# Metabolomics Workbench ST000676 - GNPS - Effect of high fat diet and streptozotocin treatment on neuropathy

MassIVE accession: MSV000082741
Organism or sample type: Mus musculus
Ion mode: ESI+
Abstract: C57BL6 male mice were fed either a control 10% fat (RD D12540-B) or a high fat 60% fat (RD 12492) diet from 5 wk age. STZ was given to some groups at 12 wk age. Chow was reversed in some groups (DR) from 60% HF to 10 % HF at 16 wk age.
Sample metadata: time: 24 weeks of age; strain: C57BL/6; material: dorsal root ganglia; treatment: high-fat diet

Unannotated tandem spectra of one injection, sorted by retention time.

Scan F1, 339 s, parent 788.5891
184.0735:0.130
577.5175:0.034
601.5077:0.040
602.5246:0.068
603.5255:0.455
730.5366:1.000

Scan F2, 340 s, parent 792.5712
184.0731:0.051
312.3663:0.069
337.2735:0.044
339.2863:1.000
341.3061:0.065
385.2686:0.038
603.5051:0.036
603.5319:0.106
607.5453:0.047
649.5190:0.086
651.5463:0.046
712.6069:0.041
734.5571:0.050
734.5905:0.024
757.5173:0.024
757.5405:0.059
775.5460:0.279
792.5624:0.766

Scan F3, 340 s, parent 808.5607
184.0730:0.101
207.9981:0.012
264.2669:0.071
282.2783:0.011
530.5305:0.043
548.5422:0.114
566.5530:0.020
621.4537:0.010
623.5089:0.064
650.4435:0.031
710.5923:0.483
728.5997:0.126
728.6415:0.017
790.5574:0.018
805.9918:0.011
808.5673:1.000

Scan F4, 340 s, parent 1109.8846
326.3795:0.498
617.4923:0.014
1109.8962:1.000

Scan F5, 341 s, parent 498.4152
109.1001:0.051
125.1021:0.034
137.0952:0.057
165.0913:0.693
193.0841:0.216
211.0956:0.363
372.9645:0.111
422.4035:0.072
422.4188:0.021
431.3825:0.049
440.4190:0.032
440.4496:0.028
442.2267:0.028
445.4337:0.021
449.3915:0.043
449.4044:0.021
453.4348:0.021
463.1049:0.029
463.3752:1.000
463.4285:0.022
463.4725:0.054
481.3808:0.086
481.4439:0.066
481.4794:0.173
498.4187:0.593

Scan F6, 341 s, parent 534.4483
59.0638:0.151
88.1136:0.931
229.1411:0.529
251.0518:0.831
279.1541:0.219
363.1674:0.946
397.0299:0.566
419.2078:0.447
419.2252:0.268
419.2468:0.268
439.1275:0.183
457.2885:0.467
475.3015:1.000
476.3210:0.286
476.4088:0.381
476.4303:0.191
516.4316:0.298
517.3362:0.546
517.3767:0.745
517.3992:0.497

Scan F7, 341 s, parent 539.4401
59.0630:0.129
59.0695:0.060
88.1137:0.101
301.1398:0.053
438.3392:0.063
463.2356:0.058
495.2953:0.075
521.5297:0.092
521.5490:0.031
521.5635:0.046
522.4164:0.108
539.4465:1.000

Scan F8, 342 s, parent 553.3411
285.2354:0.023
313.1824:0.116
441.2137:0.026
441.2324:0.023
497.2836:1.000
535.4976:0.054
553.3469:0.254

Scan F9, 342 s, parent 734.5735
59.0618:0.034
184.0731:0.404
185.0703:0.023
264.2615:0.027
282.2736:0.116
286.2576:0.059
298.3387:0.034
312.3618:0.026
314.2781:0.071
506.4838:0.056
535.4933:0.062
536.5093:0.133
537.5200:0.039
549.4684:0.039
549.4892:0.082
554.5140:0.499
555.5341:0.055
572.5264:1.000
593.4421:0.040
593.4754:0.059
593.5170:0.024
593.5463:0.032
609.2646:0.041
609.3012:0.033
669.3547:0.034
691.4356:0.052
716.5571:0.067

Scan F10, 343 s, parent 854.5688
184.0729:0.144
577.5190:0.222
795.4840:0.005
837.5461:0.036
851.8318:0.005
854.5674:1.000

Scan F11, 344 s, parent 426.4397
57.0720:0.031
59.0647:0.262
67.0611:0.056
85.1001:0.056
97.0988:0.074
114.0873:0.064
282.3145:0.489
298.3387:0.078
301.1329:0.118
308.3305:0.106
324.3590:0.177
326.3380:0.027
352.3546:0.028
366.3739:0.354
368.3883:0.043
370.3708:1.000
391.3882:0.030
408.3969:0.046
408.4222:0.145
409.3759:0.046
409.4063:0.603

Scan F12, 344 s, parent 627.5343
149.0728:0.011
298.3516:0.010
299.3511:0.012
371.3145:0.013
420.3892:0.028
497.4169:0.186
609.4731:0.056
627.5358:1.000

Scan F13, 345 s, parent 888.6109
184.0732:0.086
611.5379:0.117
830.5711:1.000
871.5652:0.041
888.6221:0.230

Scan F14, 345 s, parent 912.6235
184.0753:0.034
341.3063:0.029
651.5344:0.131
652.5377:1.000
727.5677:0.805
854.5657:0.384

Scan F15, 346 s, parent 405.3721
127.0944:0.010
139.0733:0.006
209.1550:0.037
251.2018:0.101
293.2420:0.232
298.3524:0.014
387.3533:0.007
405.3686:1.000

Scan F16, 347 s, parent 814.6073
184.0713:0.108
629.5419:0.075
673.5077:0.136
756.5522:1.000

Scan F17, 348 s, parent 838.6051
184.0725:0.025
651.5291:0.084
652.5350:0.133
653.5435:1.000
780.5522:0.281

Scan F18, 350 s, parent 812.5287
341.3053:0.020
385.2754:0.031
627.5353:0.585
671.5043:0.557
812.5300:1.000

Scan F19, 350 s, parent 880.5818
184.0721:0.024
603.5350:1.000
863.5649:0.153
880.5880:0.395

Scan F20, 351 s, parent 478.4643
81.0710:0.015
88.1136:0.152
95.0868:0.015
109.1022:0.010
135.1199:0.012
208.1997:0.012
337.2725:0.011
415.4249:0.010
425.4111:0.014
433.4294:0.013
443.4281:0.107
460.4467:0.056
461.3458:0.010
461.3749:0.014
461.4335:0.497
478.4621:1.000

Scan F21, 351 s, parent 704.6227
86.0980:0.035
125.0002:0.084
184.0732:1.000
185.0755:0.464
686.5671:0.181
702.3262:0.083

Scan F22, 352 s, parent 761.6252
184.0730:0.222
576.5052:0.025
703.5744:1.000

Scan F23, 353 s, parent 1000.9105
184.0727:0.103
298.3459:0.031
299.3486:0.026
627.5328:0.022
703.5722:1.000

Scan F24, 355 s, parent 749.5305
184.0727:0.327
185.0767:0.078
298.3469:0.176
339.2975:0.037
564.5112:0.030
577.5174:1.000
623.5007:0.056

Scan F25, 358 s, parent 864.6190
184.0743:0.032
677.5491:0.031
678.5512:0.059
679.5614:1.000
806.5667:0.321

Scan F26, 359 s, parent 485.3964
81.0701:0.006
93.0725:0.007
97.0653:0.013
121.0282:0.029
121.1014:0.006
135.1210:0.012
149.0615:0.079
165.0905:0.261
219.1369:0.008
303.3053:0.027
313.2804:0.014
321.3174:0.262
363.3233:0.017
439.3980:0.007
444.3788:0.022
467.3411:0.034
467.3709:0.011
467.3882:0.011
485.4008:1.000

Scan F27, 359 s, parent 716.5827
184.0732:0.727
236.2376:0.044
252.2697:0.021
264.2673:0.123
282.2790:0.024
506.4942:0.063
518.4926:0.314
520.5067:0.048
536.4986:0.378
554.5118:0.042
573.4857:0.044
574.4949:0.075
575.4940:0.386
601.5148:0.141
698.5563:1.000

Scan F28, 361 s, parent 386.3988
58.0685:0.014
147.1139:0.016
161.1310:0.019
175.1483:0.013
215.1788:0.010
282.3157:0.133
284.3314:0.219
298.3101:0.011
300.3267:0.208
368.3493:0.014
368.3866:0.384
369.3515:0.432
386.3991:1.000

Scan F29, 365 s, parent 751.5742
184.0767:0.009
314.2692:0.005
340.3013:0.020
476.3195:0.012
478.3311:0.039
481.3141:0.011
564.5324:0.007
565.5396:0.020
566.5497:0.024
568.5052:0.107
568.5396:0.010
578.5121:0.085
578.5333:0.057
692.4934:0.153
692.5211:0.029
693.5014:0.007
733.5947:0.023
734.5120:0.027
749.2203:0.008
751.5656:1.000

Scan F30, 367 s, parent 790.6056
184.0738:0.150
369.3528:0.028
603.5338:0.055
604.5339:0.092
605.5406:0.424
649.5177:0.053
732.5531:1.000

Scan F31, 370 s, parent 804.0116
184.0723:0.361
185.0811:0.056
313.2598:0.042
413.2645:0.198
599.4842:0.039
599.4985:0.056
603.5386:0.077
604.5195:0.046
604.5417:0.056
617.5543:0.149
618.5494:0.951
619.5574:0.123
621.4819:1.000
662.5138:0.089
662.5383:0.041
717.5871:0.066
718.5790:0.053
718.5941:0.042
732.5587:0.040
745.4771:0.770
758.5677:0.171
782.5262:0.121
782.5513:0.058
782.5764:0.212
783.5685:0.483
784.5479:0.083
784.5858:0.155
804.0042:0.045

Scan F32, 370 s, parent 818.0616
184.0721:0.286
551.3171:0.030
623.4867:0.022
629.5382:0.084
630.5308:0.037
630.5616:0.021
631.5749:0.031
632.5583:0.109
633.5670:0.034
645.4868:0.072
646.4880:0.026
717.5673:0.038
717.5908:0.027
732.5474:0.038
738.6152:0.083
758.5435:0.038
758.5795:0.038
759.5698:1.000
760.5746:0.144
769.4755:0.077
770.4842:0.044
782.5659:0.023
801.5780:0.024
804.5419:0.025
805.5219:0.024
806.5599:0.278
806.5945:0.053
807.5692:0.302

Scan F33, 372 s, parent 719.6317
124.9998:0.029
184.0730:1.000
185.0760:0.372
186.0774:0.156
701.5840:0.056
717.3036:0.027

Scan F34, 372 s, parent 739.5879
146.9826:0.020
264.2646:0.037
265.2738:0.031
556.5040:0.587
598.4965:0.027
680.4962:1.000

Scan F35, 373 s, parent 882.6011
184.0726:0.118
605.5447:0.156
782.5631:0.026
865.5851:0.019
882.5973:1.000

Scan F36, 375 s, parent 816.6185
184.0734:0.129
631.5533:0.093
758.5695:1.000
816.6146:0.243

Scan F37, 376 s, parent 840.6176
184.0737:0.039
655.5666:0.135
699.5345:1.000
782.5700:0.337

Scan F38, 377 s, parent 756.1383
86.1032:0.029
184.0724:1.000
185.0736:0.035
264.2713:0.039
558.5754:0.038
571.4415:0.038
571.4684:0.066
572.4716:0.104
576.5707:0.057
581.5573:0.048
612.5314:0.069
615.5096:0.052
615.5341:0.074
627.5393:0.204
696.4536:0.037
697.4617:0.021
732.5470:0.021
738.5923:0.092
738.6106:0.054
738.6317:0.154
753.6115:0.076
754.1425:0.095
754.5340:0.044

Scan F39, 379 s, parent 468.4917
59.0648:0.113
133.0878:0.037
193.1853:0.022
283.1703:0.041
410.4345:0.597
450.4329:0.128
451.3687:0.051
451.4083:0.051
451.4565:0.051
451.4893:0.051
468.4955:1.000

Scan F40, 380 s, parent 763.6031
184.0714:0.117
185.0765:0.021
186.0739:0.008
313.2801:0.006
577.5150:0.020
578.5236:0.122
579.5461:0.013
582.5452:0.007
583.5543:0.014
606.5383:0.008
622.4858:0.021
622.5349:0.022
623.4992:0.034
720.4402:0.006
720.4684:0.006
746.5845:0.014
759.5786:0.016
761.1264:0.008
763.5988:1.000

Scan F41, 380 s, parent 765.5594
579.5338:0.124
580.5385:0.349
623.5027:0.085
624.5073:1.000

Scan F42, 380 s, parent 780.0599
86.1023:0.140
146.9862:0.118
184.0743:1.000
575.4927:0.155
579.5240:0.052
579.5427:0.156
597.4645:0.459
597.4908:0.688
600.5534:0.475
624.4999:0.054
624.5317:0.161
721.4506:0.422
721.4816:0.591
721.5106:0.347
721.5472:0.174
758.5916:0.119

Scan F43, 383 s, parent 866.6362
184.0723:0.093
681.5814:0.812
725.5513:0.042
808.5853:1.000

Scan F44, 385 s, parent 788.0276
125.0023:0.026
184.0735:0.387
185.0771:0.144
186.0767:0.094
603.5347:1.000
785.0836:0.021

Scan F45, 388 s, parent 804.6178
184.0734:0.145
605.5478:1.000
621.4816:0.031
745.4696:0.044
746.5672:0.793

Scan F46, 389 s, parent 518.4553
159.0692:0.024
264.2738:0.145
282.3132:0.085
310.3430:0.325
310.3767:0.034
324.3129:0.034
324.3243:0.023
352.3537:0.101
381.2928:0.025
500.4478:0.868
518.4559:1.000

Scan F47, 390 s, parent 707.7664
184.0740:0.355
185.0781:0.072
340.3921:1.000
564.4979:0.027
565.4930:0.029
565.5146:0.046
566.5079:0.113
592.5665:0.030
707.7611:0.101

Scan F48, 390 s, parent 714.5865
184.0729:0.062
250.2536:0.137
252.2725:0.028
264.2677:0.173
270.2882:0.016
326.2756:0.023
388.2539:0.016
504.5038:0.017
516.5034:0.055
516.5286:0.023
534.5234:0.283
552.5303:0.072
573.4868:0.025
599.5049:0.067
655.5372:0.017
696.5717:0.774
697.5049:0.020
714.5901:1.000

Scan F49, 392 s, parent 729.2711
184.0752:0.819
264.2576:0.144
264.2795:0.593
265.2723:0.445
266.2828:0.180
282.2895:0.167
283.2802:0.149
285.3102:0.149
302.3121:0.154
313.2776:0.039
339.2823:0.326
340.2868:0.122
340.3063:0.082
390.2797:0.481
391.2678:0.087
391.2888:0.131
547.5200:0.362
548.5262:0.559
548.5499:0.207
549.4775:0.052
549.5446:1.000
551.5274:0.156
565.5454:0.105
566.5450:0.632
567.5107:0.263
567.5527:0.824
567.5785:0.105
603.5191:0.054

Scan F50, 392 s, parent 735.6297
86.0982:0.031
125.0002:0.080
184.0730:1.000
185.0755:0.429
479.3295:0.025
496.3404:0.024
497.3444:0.036
733.2191:0.111

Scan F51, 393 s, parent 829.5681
184.0733:0.057
262.2492:0.009
459.2025:0.019
465.3366:0.021
472.2564:0.015
531.3353:0.012
546.2350:0.010
601.5101:0.036
601.5367:0.023
643.5427:0.014
644.5643:0.041
649.6349:0.082
649.6671:0.009
656.5645:0.016
666.6501:0.015
667.6238:0.055
667.6543:0.080
728.5908:0.015
734.5658:0.023
742.4491:0.012
742.4827:0.088
742.5432:0.030
770.5134:0.039
794.6773:0.012
811.6851:0.115
812.6508:0.015
812.6910:0.046
829.5676:1.000
